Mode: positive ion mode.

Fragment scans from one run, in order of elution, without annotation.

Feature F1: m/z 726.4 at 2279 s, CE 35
- High (> 40 %): 609.5; 608.4
- Mid (10–40 %): 690.0; 686.6; 685.3; 679.7; 641.0; 627.4; 562.8; 494.5; 414.2; 306.5; 292.0; 237.0
- Low (≤ 10 %): 691.5; 680.6; 493.0; 472.8; 433.4; 413.1; 301.3; 220.1

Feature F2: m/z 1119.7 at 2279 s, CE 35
- High (> 40 %): 1092.2; 1061.5; 832.4; 744.2
- Mid (10–40 %): 1073.5; 1020.5; 962.4; 892.8; 750.7; 734.3; 471.4

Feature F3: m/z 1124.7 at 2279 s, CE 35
- High (> 40 %): 1066.6; 1065.6
- Mid (10–40 %): 1106.7; 1105.7
- Low (≤ 10 %): 995.6; 994.6

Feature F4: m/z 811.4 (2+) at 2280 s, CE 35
- High (> 40 %): 736.6; 680.1
- Mid (10–40 %): 1165.6; 1164.5; 788.1; 737.5; 722.7
- Low (≤ 10 %): 1222.6; 1221.5; 1065.5; 801.8; 794.0; 793.2; 789.0; 681.1; 666.5; 665.8

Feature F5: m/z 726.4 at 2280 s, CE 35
- High (> 40 %): 710.4; 707.0; 685.6; 643.3; 609.3; 608.1
- Mid (10–40 %): 709.3; 707.9; 698.5; 689.9; 671.5; 667.3; 649.0; 638.3; 596.4; 578.7; 570.4; 550.1; 351.0; 289.3; 245.0; 220.1

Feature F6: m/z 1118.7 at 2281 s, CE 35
- High (> 40 %): 1100.6; 1047.3; 910.4; 838.5; 648.6
- Mid (10–40 %): 962.8; 747.5

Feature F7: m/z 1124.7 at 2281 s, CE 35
- High (> 40 %): 1066.6; 1065.7
- Mid (10–40 %): 1106.6; 1105.7
- Low (≤ 10 %): 1095.7; 995.6; 994.6

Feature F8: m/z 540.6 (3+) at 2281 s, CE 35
- High (> 40 %): 1065.6; 736.4; 728.4; 505.5; 491.3; 418.4; 366.2
- Mid (10–40 %): 966.3; 523.3; 500.6; 495.4; 482.2; 458.7; 449.3; 407.3; 405.4; 401.0; 389.3; 374.8; 362.2; 257.3; 191.0

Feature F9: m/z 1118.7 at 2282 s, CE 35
- High (> 40 %): 1041.2; 805.0; 795.6

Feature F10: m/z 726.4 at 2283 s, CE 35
- High (> 40 %): 609.3
- Mid (10–40 %): 707.4; 685.4; 650.8; 608.2; 564.0; 415.1; 263.4
- Low (≤ 10 %): 713.8; 680.7; 679.3; 620.4; 512.8; 449.5; 348.2; 251.2

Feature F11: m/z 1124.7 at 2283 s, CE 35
- High (> 40 %): 1066.6; 1065.7
- Mid (10–40 %): 1106.7; 1105.7
- Low (≤ 10 %): 1096.7; 995.6; 994.6

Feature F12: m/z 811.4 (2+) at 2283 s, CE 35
- High (> 40 %): 737.0; 736.4; 680.5
- Mid (10–40 %): 1165.5; 1164.5; 788.6; 787.8; 722.6; 679.8; 666.6
- Low (≤ 10 %): 1222.6; 1221.6; 1166.5; 1066.6; 1065.6; 994.5; 801.7; 794.2; 793.2; 737.9; 728.2; 665.9

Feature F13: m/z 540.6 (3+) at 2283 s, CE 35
- High (> 40 %): 737.1; 736.3; 523.2; 512.5; 511.0
- Mid (10–40 %): 870.6; 679.6; 616.6; 516.1; 472.4; 408.6; 397.3; 378.1; 327.1; 325.5; 265.4; 253.7; 197.1
- Low (≤ 10 %): 496.5; 361.1; 258.0; 217.0

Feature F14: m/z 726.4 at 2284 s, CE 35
- High (> 40 %): 609.3; 608.4
- Mid (10–40 %): 711.4; 685.2; 667.0; 650.5; 640.1; 612.9
- Low (≤ 10 %): 708.3; 707.5; 628.4; 627.6; 614.3; 610.6; 561.3; 536.4; 473.2; 469.3; 379.6; 260.7

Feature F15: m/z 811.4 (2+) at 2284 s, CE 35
- High (> 40 %): 736.7
- Mid (10–40 %): 1165.6; 1164.5; 788.6; 737.5; 722.7; 680.5; 679.8; 666.2
- Low (≤ 10 %): 1222.6; 1221.6; 1066.6; 1065.5; 994.4; 801.8; 793.2; 787.9; 728.0

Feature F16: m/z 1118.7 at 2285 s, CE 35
- High (> 40 %): 958.6; 629.5
- Mid (10–40 %): 666.5; 487.5; 341.2

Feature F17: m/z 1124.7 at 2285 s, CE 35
- High (> 40 %): 1066.6; 1065.7
- Mid (10–40 %): 1106.6; 1105.7
- Low (≤ 10 %): 1096.6; 995.7; 994.6

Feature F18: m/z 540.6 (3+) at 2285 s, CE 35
- High (> 40 %): 736.3
- Mid (10–40 %): 984.9; 582.5; 523.3; 522.3; 472.1; 470.8; 464.5; 348.5; 326.9
- Low (≤ 10 %): 494.1; 481.2; 431.5; 355.3; 346.5; 336.6; 231.0

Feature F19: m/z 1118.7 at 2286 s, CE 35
- High (> 40 %): 987.7; 897.9; 891.9; 857.3; 834.5
- Mid (10–40 %): 992.6; 795.9

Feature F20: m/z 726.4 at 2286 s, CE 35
- High (> 40 %): 685.5; 609.3
- Mid (10–40 %): 708.5; 706.1; 681.8; 640.7; 637.5; 631.2; 613.4; 608.3; 524.4; 499.6; 466.2; 369.4; 266.4
- Low (≤ 10 %): 703.2; 689.5; 473.9; 415.1; 413.2; 397.6; 350.3

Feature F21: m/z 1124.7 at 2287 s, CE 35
- High (> 40 %): 1066.7; 1065.7
- Mid (10–40 %): 1106.7; 1105.7
- Low (≤ 10 %): 995.7; 994.6

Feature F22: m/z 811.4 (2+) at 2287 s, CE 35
- High (> 40 %): 736.7; 680.1
- Mid (10–40 %): 1165.5; 1164.5; 788.2; 737.5; 722.9; 681.0; 666.5
- Low (≤ 10 %): 1222.6; 1221.5; 1166.5; 1066.6; 1065.5; 794.1; 793.3; 789.1; 727.7; 665.8

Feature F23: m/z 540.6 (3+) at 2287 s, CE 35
- High (> 40 %): 858.3; 523.2; 522.2; 513.0; 512.3; 485.1; 483.0; 359.6
- Mid (10–40 %): 526.5; 524.7; 501.2; 471.1; 424.4; 423.3; 357.4; 352.5; 287.3; 277.4; 270.3; 267.4; 255.3; 245.1

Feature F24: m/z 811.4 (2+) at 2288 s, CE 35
- High (> 40 %): 736.8; 680.5
- Mid (10–40 %): 1165.5; 1164.5; 788.5; 737.5; 722.7; 679.8; 666.2
- Low (≤ 10 %): 1222.7; 1221.5; 1166.6; 1066.6; 1065.5; 994.3; 794.0; 793.3; 787.8; 728.1; 723.5; 667.0

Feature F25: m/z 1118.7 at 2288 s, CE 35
- High (> 40 %): 1091.9; 1048.6; 974.4; 962.8; 961.5; 827.0; 778.6; 733.0
- Mid (10–40 %): 1075.3; 891.3; 795.5; 793.2

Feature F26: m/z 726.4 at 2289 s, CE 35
- High (> 40 %): 685.2; 609.2
- Mid (10–40 %): 726.2; 680.4; 611.5; 608.0; 594.5; 206.2
- Low (≤ 10 %): 708.6; 679.5; 664.7; 655.4; 612.4; 583.7; 485.2; 470.3; 460.0; 425.4; 377.3; 304.4

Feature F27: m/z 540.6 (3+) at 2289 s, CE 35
- High (> 40 %): 529.1; 512.4; 388.3
- Mid (10–40 %): 737.0; 680.2; 523.6; 522.5; 498.4; 496.5; 483.2; 481.3; 478.6; 468.6; 442.7; 434.1; 327.3; 306.9; 285.9; 245.2
- Low (≤ 10 %): 460.1; 274.1; 227.2

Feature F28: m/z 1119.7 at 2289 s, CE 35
- High (> 40 %): 1091.6; 923.8; 853.7; 551.2
- Mid (10–40 %): 1101.8; 1089.5; 929.6; 769.7; 667.4

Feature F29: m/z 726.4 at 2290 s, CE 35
- High (> 40 %): 685.4; 651.4; 609.3; 608.4; 564.4; 402.4
- Mid (10–40 %): 709.1; 708.0; 706.8; 703.2; 698.7; 661.3; 641.8; 628.5; 611.5; 607.3; 551.3; 544.3; 513.6; 472.6; 430.3; 365.3

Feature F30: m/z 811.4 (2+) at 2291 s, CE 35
- High (> 40 %): 736.7
- Mid (10–40 %): 1165.6; 1164.5; 788.5; 737.6; 722.6; 680.5; 679.8; 666.1
- Low (≤ 10 %): 1222.6; 1221.6; 1066.5; 1065.6; 801.8; 794.1; 793.2; 787.8; 728.1

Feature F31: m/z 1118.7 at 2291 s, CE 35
- High (> 40 %): 1100.4; 1053.5; 866.4; 795.3; 422.3
- Mid (10–40 %): 1091.5; 1061.6; 1061.0; 718.5; 675.9; 615.2; 428.8

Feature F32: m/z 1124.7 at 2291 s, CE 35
- High (> 40 %): 1066.6; 1065.7
- Mid (10–40 %): 1106.7; 1105.6
- Low (≤ 10 %): 1096.6; 1037.7; 995.6; 994.6

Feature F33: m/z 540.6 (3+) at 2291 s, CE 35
- High (> 40 %): 735.9; 523.2; 506.6; 450.4
- Mid (10–40 %): 522.4; 509.4; 495.0; 482.5; 480.6; 456.4; 446.9; 425.4; 421.2; 409.2; 355.0; 319.1; 298.0; 283.2; 231.3
- Low (≤ 10 %): 340.3; 321.1; 227.5

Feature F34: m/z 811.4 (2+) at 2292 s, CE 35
- High (> 40 %): 736.6; 680.1
- Mid (10–40 %): 1165.6; 1164.5; 788.2; 737.5; 681.0; 666.1
- Low (≤ 10 %): 1222.6; 1221.5; 1066.5; 1065.5; 801.7; 793.6; 788.9; 723.1; 722.4

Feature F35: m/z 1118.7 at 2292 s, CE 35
- High (> 40 %): 1108.7; 1057.1; 891.5; 473.3; 472.2
- Mid (10–40 %): 956.4; 667.2

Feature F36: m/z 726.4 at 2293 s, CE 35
- High (> 40 %): 609.4; 608.5
- Mid (10–40 %): 709.4; 708.6; 689.1; 685.5; 679.6; 669.4; 667.3; 624.4; 582.7; 529.4; 472.3; 415.1; 383.4; 295.4
- Low (≤ 10 %): 703.2; 701.7; 652.6; 526.5; 493.3; 225.1

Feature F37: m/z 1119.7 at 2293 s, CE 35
- High (> 40 %): 1022.1; 723.4; 456.0
- Mid (10–40 %): 1101.4; 1091.4; 1008.4; 962.7

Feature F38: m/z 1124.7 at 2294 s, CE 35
- High (> 40 %): 1066.6; 1065.7
- Mid (10–40 %): 1106.7; 1105.6
- Low (≤ 10 %): 1096.8; 995.6; 994.6

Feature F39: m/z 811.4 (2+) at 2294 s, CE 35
- High (> 40 %): 736.6
- Mid (10–40 %): 1165.5; 1164.5; 788.7; 737.5; 722.7; 680.5; 679.8; 666.1
- Low (≤ 10 %): 1222.7; 1221.6; 1066.4; 1065.5; 802.2; 794.0; 793.1; 787.8

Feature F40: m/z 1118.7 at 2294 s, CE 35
- High (> 40 %): 1056.5; 834.5; 356.6
- Mid (10–40 %): 906.4; 892.8; 681.3; 666.6

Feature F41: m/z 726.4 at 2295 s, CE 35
- High (> 40 %): 685.3; 609.4; 608.2
- Mid (10–40 %): 726.0; 717.6; 710.5; 708.5; 667.3; 655.4; 651.8; 634.5; 585.8; 545.3; 531.4; 499.8; 472.5; 469.5; 433.3; 431.4; 331.4; 303.1; 206.0

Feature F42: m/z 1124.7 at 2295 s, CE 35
- High (> 40 %): 1066.7; 1065.8
- Mid (10–40 %): 1106.7; 1105.6
- Low (≤ 10 %): 1096.7; 995.5

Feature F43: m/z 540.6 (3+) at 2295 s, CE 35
- High (> 40 %): 736.2; 529.3; 523.2; 509.7
- Mid (10–40 %): 680.4; 522.2; 512.3; 505.4; 494.2; 482.9; 359.1; 328.3; 326.8; 244.2; 195.2
- Low (≤ 10 %): 525.5; 523.9; 485.5

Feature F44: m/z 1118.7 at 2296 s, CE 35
- High (> 40 %): 1047.2; 828.5; 615.7
- Mid (10–40 %): 1100.9

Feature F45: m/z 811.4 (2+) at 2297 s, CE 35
- High (> 40 %): 737.0; 736.3
- Mid (10–40 %): 1165.5; 1164.5; 788.2; 722.7; 681.0; 680.4; 679.7; 666.5
- Low (≤ 10 %): 1222.7; 1221.5; 1166.6; 1066.6; 1065.5; 801.8; 794.1; 793.3; 789.1; 728.2; 723.5; 665.8

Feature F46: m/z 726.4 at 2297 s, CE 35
- High (> 40 %): 707.9; 685.6; 630.5; 609.2; 608.3
- Mid (10–40 %): 709.9; 708.7; 703.4; 680.3; 679.3; 627.3; 513.2; 468.4; 455.7; 433.2
- Low (≤ 10 %): 613.5; 520.7; 443.5; 435.2; 357.5; 220.3; 207.0

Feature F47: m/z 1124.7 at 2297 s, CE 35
- High (> 40 %): 1066.6; 1065.7
- Mid (10–40 %): 1106.7; 1105.7
- Low (≤ 10 %): 995.6; 994.5

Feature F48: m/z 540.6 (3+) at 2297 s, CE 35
- High (> 40 %): 736.4; 525.9; 522.3; 491.9
- Mid (10–40 %): 730.3; 670.9; 540.3; 504.3; 484.8; 467.5; 427.4; 357.2; 344.1; 337.1; 317.0; 309.5; 298.5; 232.5
- Low (≤ 10 %): 523.5; 517.1; 494.0; 404.2

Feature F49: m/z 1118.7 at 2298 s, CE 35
- High (> 40 %): 944.9; 919.4; 753.7; 668.2; 555.3; 502.3
- Mid (10–40 %): 1100.7; 1090.5; 938.4; 844.1; 759.1; 681.3; 610.3; 503.6; 500.4

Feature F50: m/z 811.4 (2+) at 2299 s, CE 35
- High (> 40 %): 736.6
- Mid (10–40 %): 1165.5; 1164.5; 788.5; 737.4; 722.6; 680.5; 679.8; 666.2
- Low (≤ 10 %): 1222.6; 1221.6; 1066.6; 1065.5; 994.4; 801.8; 794.0; 793.3; 787.8

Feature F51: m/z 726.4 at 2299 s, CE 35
- High (> 40 %): 685.4; 609.3; 608.3
- Mid (10–40 %): 708.8; 707.3; 705.3; 683.6; 676.0; 667.3; 661.7; 657.2; 635.4; 614.6; 581.4; 514.5; 513.8; 473.8; 457.3
- Low (≤ 10 %): 627.8; 609.9; 542.5; 351.3

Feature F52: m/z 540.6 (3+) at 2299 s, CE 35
- High (> 40 %): 736.5; 540.5; 522.3; 518.5; 509.1; 467.2; 395.3
- Mid (10–40 %): 609.4; 524.0; 513.3; 512.5; 453.1; 372.5; 358.3; 328.1; 327.1; 308.5; 275.3; 238.1; 154.0

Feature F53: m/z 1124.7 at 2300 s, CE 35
- High (> 40 %): 1066.6; 1065.7
- Mid (10–40 %): 1106.6; 1105.7
- Low (≤ 10 %): 995.7; 994.6

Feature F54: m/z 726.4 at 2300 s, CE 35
- High (> 40 %): 609.3; 608.2
- Mid (10–40 %): 708.6; 667.4
- Low (≤ 10 %): 707.5; 703.7; 703.1; 697.9; 690.6; 682.6; 669.2; 619.3; 582.4; 564.4; 494.5; 483.4; 469.6; 365.2

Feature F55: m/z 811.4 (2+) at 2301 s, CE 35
- High (> 40 %): 736.6; 680.1
- Mid (10–40 %): 1165.6; 1164.5; 788.2; 737.5; 722.7; 681.0; 666.1
- Low (≤ 10 %): 1222.6; 1221.5; 1066.5; 1065.4; 801.7; 794.1; 793.3; 789.0

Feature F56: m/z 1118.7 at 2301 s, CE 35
- High (> 40 %): 1100.7; 838.0; 791.7; 605.9
- Mid (10–40 %): 1091.6; 1082.5; 1074.3; 955.3; 908.1

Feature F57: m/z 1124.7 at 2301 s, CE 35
- High (> 40 %): 1066.6; 1065.7
- Mid (10–40 %): 1106.7; 1105.7
- Low (≤ 10 %): 1096.7; 995.6; 994.6

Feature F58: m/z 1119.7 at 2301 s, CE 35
- High (> 40 %): 1092.2; 1061.7; 1060.5; 1008.9; 963.0; 683.6

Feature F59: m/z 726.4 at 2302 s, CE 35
- High (> 40 %): 685.2; 609.3
- Mid (10–40 %): 709.4; 702.7; 687.6; 596.1; 342.1
- Low (≤ 10 %): 703.5; 697.3; 679.4; 636.0; 608.2; 594.6; 501.7; 489.5; 475.9; 475.1; 452.2; 383.3; 333.3; 326.9; 236.1

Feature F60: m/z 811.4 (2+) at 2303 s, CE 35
- High (> 40 %): 736.7; 680.1
- Mid (10–40 %): 1165.6; 1164.6; 788.2; 737.5; 722.6; 680.9; 666.2
- Low (≤ 10 %): 1222.6; 1221.5; 1065.6; 794.2; 793.3; 727.7

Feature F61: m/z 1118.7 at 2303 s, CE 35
- High (> 40 %): 1100.9; 1075.8; 1046.4; 801.5
- Mid (10–40 %): 795.5

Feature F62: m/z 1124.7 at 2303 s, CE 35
- High (> 40 %): 1066.6; 1065.7
- Mid (10–40 %): 1106.6; 1105.7
- Low (≤ 10 %): 1096.7; 995.7; 994.6

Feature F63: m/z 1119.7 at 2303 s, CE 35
- High (> 40 %): 1096.9; 1061.7; 897.1
- Mid (10–40 %): 1075.8; 1008.2; 956.7; 948.4; 910.9; 788.2; 782.7; 780.6; 720.7; 487.2
- Low (≤ 10 %): 962.8; 643.2
